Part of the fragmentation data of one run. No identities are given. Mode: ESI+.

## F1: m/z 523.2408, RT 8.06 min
128.9518   2
135.0017   3
162.9976   2
184.8889   6
226.9508   2
320.8643   4
327.1989   3
355.1558   2
388.8513   2
523.2453   100

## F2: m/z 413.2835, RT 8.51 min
140.0665   3
158.9644   4
184.8882   3
216.9223   7
226.9521   4
296.1990   2
353.2691   3
410.4731   6
411.1641   3
413.2878   100

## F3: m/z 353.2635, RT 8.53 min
135.0033   7
158.9642   25
216.9229   11
226.9514   6
304.2604   11
305.2649   6
350.2684   9
351.2561   6
351.2698   6
353.2665   100

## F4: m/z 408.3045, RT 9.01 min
135.0035   44
150.0890   20
164.1054   18
221.1747   17
236.1624   26
250.1786   100
266.1735   32
339.1578   19
405.1758   18
406.3302   19

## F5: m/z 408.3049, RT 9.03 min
135.0030   76
164.1051   19
184.8893   26
216.9236   23
236.1625   21
250.1780   100
266.1736   32
339.1596   23
405.1742   20
406.3296   25

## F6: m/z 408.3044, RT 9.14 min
135.0024   64
165.0181   39
184.8886   20
216.9217   21
236.1621   44
250.1774   100
266.1735   18
339.1562   19
360.3242   34
406.3295   51

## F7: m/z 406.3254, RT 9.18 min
132.9881   6
135.0029   15
165.0188   4
184.8896   5
236.1615   5
250.1777   8
270.9795   4
360.3235   68
361.3276   16
406.3294   100

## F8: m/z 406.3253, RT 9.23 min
135.0026   9
184.8884   3
360.3234   60
361.3267   13
362.3345   2
406.3289   100

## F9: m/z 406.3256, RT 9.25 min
132.9869   2
135.0029   13
184.8882   3
360.3237   61
361.3266   16
406.3292   100

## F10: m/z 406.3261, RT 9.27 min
132.9873   2
135.0027   9
184.8895   4
267.0968   2
270.9793   2
360.3236   56
361.3273   12
362.3274   2
406.3289   100

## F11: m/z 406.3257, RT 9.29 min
107.9662   2
132.9864   2
135.0022   17
184.8880   3
252.8756   3
267.0966   4
339.1579   2
360.3235   60
361.3273   15
406.3289   100

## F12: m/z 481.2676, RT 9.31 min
107.9668   8
128.9533   16
158.9638   19
216.9235   24
218.9192   8
226.9508   19
448.2732   100
449.2769   32
450.2779   10
481.2727   30

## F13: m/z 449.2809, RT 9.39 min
107.9665   12
128.9541   8
158.9643   15
184.9512   7
226.9526   24
242.9253   11
243.9420   17
381.2976   100
382.3009   22
447.2912   18

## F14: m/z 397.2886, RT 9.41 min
107.9667   2
123.9401   2
135.0024   3
158.9642   5
184.8882   1
219.1747   1
348.2543   1
394.2567   1
395.2418   2
397.2926   100

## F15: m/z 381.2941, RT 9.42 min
106.9495   7
107.9670   19
158.9645   15
174.9371   5
175.9536   5
184.8887   6
226.9530   5
243.9412   4
338.3419   5
381.2979   100

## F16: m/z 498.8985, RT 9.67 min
158.9640   22
184.8881   3
226.9515   100
227.9546   4
294.9385   4
362.9265   6

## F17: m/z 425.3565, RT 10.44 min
135.0025   3
150.9752   1
158.9640   6
162.9983   1
184.8886   1
216.9231   2
218.9200   14
226.9513   10
227.9528   1
425.3596   100

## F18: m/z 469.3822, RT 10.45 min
128.9542   4
129.9876   13
158.9637   6
197.9746   6
200.9507   4
216.9220   4
226.9528   8
265.9620   25
267.0974   5
469.3860   100

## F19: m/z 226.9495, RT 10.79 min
95.0598   26
96.0640   4
109.0753   5
121.0763   3
158.9641   100
207.1855   55
208.1888   10
225.1962   24

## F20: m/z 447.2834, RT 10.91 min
106.9503   8
107.9667   12
128.9537   4
158.9640   17
174.9383   7
226.9514   34
242.9256   19
243.9415   17
443.3348   3
447.2870   100

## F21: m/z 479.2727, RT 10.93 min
135.0030   31
149.0573   13
158.9641   16
207.1353   13
226.9513   39
270.9777   19
295.1307   100
296.1374   57
451.2815   18
479.2755   74

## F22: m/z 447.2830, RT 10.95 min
106.9503   9
107.9665   18
128.9532   8
158.9635   22
174.9377   11
226.9517   44
242.9254   30
243.9416   23
443.3356   5
447.2869   100

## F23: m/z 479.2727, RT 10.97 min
135.0027   86
149.0567   26
158.9639   50
216.9211   36
226.9510   80
243.9423   18
270.9780   46
295.1299   100
296.1371   57
479.2769   84

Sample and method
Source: Alchemilla alpina
Acquired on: maXis
Preparation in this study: Aerial parts freeze-dried, then extracted three times with methanol; analysed by LC-MS on a maXis instrument.
Sample: method: maXis LC-MS; material: aerial parts (freeze-dried); extract: methanol, 3 extractions
Dataset: Alchemilla alpina aerial extract
Tags: Plant, Extracts
Repository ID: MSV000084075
